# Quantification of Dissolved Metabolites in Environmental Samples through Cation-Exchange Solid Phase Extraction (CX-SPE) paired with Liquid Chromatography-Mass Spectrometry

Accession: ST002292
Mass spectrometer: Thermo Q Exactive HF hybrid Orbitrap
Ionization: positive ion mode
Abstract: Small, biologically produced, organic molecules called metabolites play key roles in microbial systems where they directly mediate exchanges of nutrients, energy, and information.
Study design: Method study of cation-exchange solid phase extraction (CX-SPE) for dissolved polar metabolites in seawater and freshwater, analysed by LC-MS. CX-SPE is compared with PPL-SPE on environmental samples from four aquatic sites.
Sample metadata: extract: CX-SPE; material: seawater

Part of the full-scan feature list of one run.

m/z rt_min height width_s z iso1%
258.243 5.86 1.9e4 10 - -
117.103 5.87 2.4e4 9 - -
235.075 5.87 2.2e4 11 - -
382.201 5.87 2.1e4 20 - -
286.201 5.87 2.0e4 7 - -
369.101 5.87 1.9e4 9 - -
172.133 5.87 1.8e4 7 - -
99.094 5.89 3.1e4 29 - -
84.045 5.89 2.3e4 49 - -
97.051 5.89 2.1e4 13 - -
292.036 5.91 1.0e5 83 - -
474.145 5.91 4.5e4 29 - -
366.211 5.91 3.3e4 9 - -
352.047 5.91 3.0e4 27 - -
421.233 5.91 2.7e4 106 - -
209.013 5.91 2.6e4 15 - -
207.124 5.91 2.4e4 8 - -
308.197 5.91 2.2e4 37 - -
717.126 5.91 1.9e4 7 - -
370.186 5.91 1.6e4 6 - -
420.121 5.92 1.3e5 135 - -
146.118 5.92 7.0e4 34 - -
119.069 5.92 6.8e4 4 - -
312.276 5.92 4.9e4 61 - -
403.234 5.92 3.6e4 30 - -
680.995 5.92 3.6e4 17 - -
331.202 5.92 3.3e4 28 - -
657.255 5.92 3.1e4 11 - -
430.019 5.92 2.6e4 5 - -
88.022 5.92 2.4e4 11 - -
154.050 5.92 2.2e4 5 - -
149.060 5.92 2.0e4 7 - -
96.077 5.94 4.9e4 24 - -
113.060 5.94 2.4e4 8 - -
67.030 5.94 1.9e4 22 - -
105.045 5.95 1.1e5 13 - -
144.087 5.95 4.8e4 22 - -
164.062 5.95 3.4e4 22 - -
143.118 5.95 2.8e4 49 - -
319.055 5.95 2.5e4 10 - -
302.244 5.97 5.6e4 189 - -
201.131 5.97 5.6e4 22 - -
246.243 5.97 4.7e4 310 - -
353.207 5.97 4.2e4 76 - -
294.033 5.97 3.9e4 83 - -
247.166 5.97 3.6e4 34 - -
275.278 5.97 3.6e4 85 - -
84.081 5.97 3.2e4 89 - -
279.159 5.97 3.2e4 49 - -
177.114 5.97 3.0e4 6 - -
96.058 5.97 3.0e4 54 - -
397.398 5.97 2.9e4 7 - -
198.149 5.97 2.8e4 28 - -
196.097 5.97 2.3e4 6 - -
288.144 5.97 2.3e4 7 - -
108.056 5.97 2.0e4 17 - -
656.253 5.98 7.2e4 57 - -
80.948 5.98 5.5e4 84 - -
65.027 5.98 5.2e4 377 - -
120.066 5.98 3.1e4 178 - -
158.118 5.98 2.6e4 6 - -
141.197 6.00 3.5e4 21 - -
399.972 6.00 3.1e4 11 - -
663.452 6.00 2.7e4 5 - -
145.098 6.00 2.7e4 9 - -
422.203 6.00 2.7e4 8 - -
224.092 6.00 2.4e4 8 - -
363.192 6.00 2.0e4 9 - -
105.034 6.00 2.0e4 9 - -
290.269 6.01 8.1e4 159 - -
302.306 6.01 4.3e4 39 - -
148.039 6.01 3.7e4 26 - -
107.050 6.01 3.5e4 141 - -
313.143 6.01 3.5e4 29 - -
475.297 6.01 3.0e4 14 - -
227.238 6.03 4.6e4 13 - -
217.107 6.03 2.9e4 77 - -
120.067 6.03 2.3e4 9 - -
410.183 6.03 2.3e4 14 - -
95.070 6.03 2.2e4 9 - -
163.056 6.05 1.1e5 22 - -
78.035 6.05 6.6e4 9 - -
188.032 6.05 4.2e4 27 - -
229.199 6.05 3.7e4 101 - -
484.058 6.05 3.2e4 24 - -
145.986 6.05 2.8e4 9 - -
372.961 6.05 2.6e4 9 - -
100.087 6.05 2.6e4 9 - -
188.128 6.05 2.1e4 9 - -
268.155 6.05 2.0e4 7 - -
119.069 6.06 7.5e4 11 - -
166.050 6.06 6.5e4 24 - -
211.108 6.06 3.6e4 22 - -
68.050 6.06 2.8e4 65 - -
117.103 6.06 2.5e4 85 - -
137.071 6.08 2.5e4 17 - -
590.063 6.08 1.7e4 7 - -
119.061 6.09 1.2e5 25 - -
140.639 6.09 6.9e4 25 - -
91.042 6.09 4.3e4 21 - -
504.123 6.09 2.0e4 8 - -
79.042 6.11 5.5e4 24 - -
151.097 6.11 4.9e4 18 - -
358.163 6.11 4.3e4 25 - -
445.667 6.11 4.2e4 43 - -
244.118 6.11 3.1e4 89 - -
227.236 6.13 3.9e4 11 - -
352.162 6.13 3.8e4 25 - -
120.081 6.13 3.5e4 27 - -
406.204 6.13 3.1e4 22 - -
148.112 6.13 3.1e4 11 - -
134.097 6.13 2.9e4 27 - -
155.087 6.13 2.7e4 31 - -
101.108 6.13 2.2e4 15 - -
422.202 6.13 2.2e4 13 - -
158.097 6.13 2.2e4 10 - -
61.068 6.13 1.8e4 7 - -
80.050 6.14 1.2e5 8 - -
94.066 6.14 9.3e4 38 - -
96.056 6.14 6.4e4 22 - -
141.511 6.14 6.0e4 19 - -
144.081 6.14 4.7e4 27 - -
120.056 6.14 4.3e4 8 - -
140.951 6.14 3.0e4 18 - -
144.927 6.14 2.9e4 40 - -
113.079 6.14 2.6e4 22 - -
88.022 6.14 2.3e4 23 - -
105.045 6.16 1.1e5 4 - -
503.124 6.16 8.2e4 64 - -
336.148 6.16 8.1e4 55 - -
236.082 6.16 3.9e4 7 - -
95.070 6.16 3.0e4 7 - -
126.086 6.16 2.8e4 75 - -
126.078 6.16 2.8e4 15 - -
208.170 6.16 2.5e4 82 - -
97.051 6.17 3.0e4 12 - -
680.481 6.17 2.9e4 211 - -
222.113 6.17 2.7e4 25 - -
170.118 6.17 2.7e4 93 - -
475.143 6.17 2.5e4 16 - -
366.211 6.17 2.4e4 42 - -
82.066 6.17 2.3e4 14 - -
308.197 6.17 2.2e4 30 - -
105.034 6.17 2.1e4 9 - -
131.082 6.19 6.5e4 36 - -
137.108 6.19 3.4e4 22 - -
98.097 6.19 3.1e4 49 - -
131.163 6.19 2.5e4 5 - -
150.091 6.19 2.5e4 30 - -
162.055 6.19 2.2e4 11 - -
324.077 6.19 1.9e4 6 - -
121.076 6.19 1.7e4 18 - -
105.045 6.20 9.5e4 6 - -
133.064 6.20 5.7e4 31 - -
467.147 6.20 3.8e4 50 - -
399.347 6.20 2.7e4 18 - -
141.113 6.20 2.7e4 7 - -
180.113 6.20 2.5e4 16 - -
70.041 6.20 2.0e4 8 - -
371.229 6.20 2.0e4 8 - -
226.108 6.22 3.3e4 79 - -
122.060 6.22 2.7e4 93 - -
127.050 6.22 2.6e4 21 - -
224.100 6.22 2.6e4 67 - -
372.961 6.22 2.1e4 9 - -
240.142 6.22 2.1e4 11 - -
216.124 6.22 1.9e4 7 - -
225.123 6.22 1.7e4 9 - -
363.192 6.22 1.7e4 15 - -
97.065 6.23 2.6e4 94 - -
84.045 6.23 2.2e4 28 - -
251.223 6.23 1.8e4 8 - -
340.123 6.25 2.6e4 25 - -
67.042 6.26 5.8e4 165 - -
114.067 6.26 5.0e4 19 - -
157.170 6.26 2.0e4 20 - -
175.017 6.28 3.4e4 14 - -
167.093 6.28 2.9e4 87 - -
165.139 6.28 2.0e4 14 - -
173.071 6.28 1.8e4 21 - -
135.044 6.30 2.9e4 40 - -
108.045 6.30 2.2e4 23 - -
177.114 6.30 2.0e4 12 - -
82.946 6.30 1.8e4 11 - -
149.060 6.30 1.7e4 9 - -
297.160 6.31 3.1e4 45 - -
318.301 6.31 1.8e4 15 - -
105.045 6.33 1.1e5 11 - -
114.055 6.34 7.5e4 22 - -
345.181 6.34 2.8e4 47 - -
245.079 6.34 2.5e4 18 - -
452.322 6.34 2.1e4 39 - -
371.327 6.34 1.8e4 8 - -
289.176 6.34 1.6e4 7 - -
172.133 6.36 4.8e4 24 - -
261.121 6.36 3.0e4 32 - -
178.058 6.36 2.9e4 152 - -
151.033 6.36 2.2e4 11 - -
102.067 6.38 3.5e4 23 - -
156.102 6.38 2.8e4 65 - -
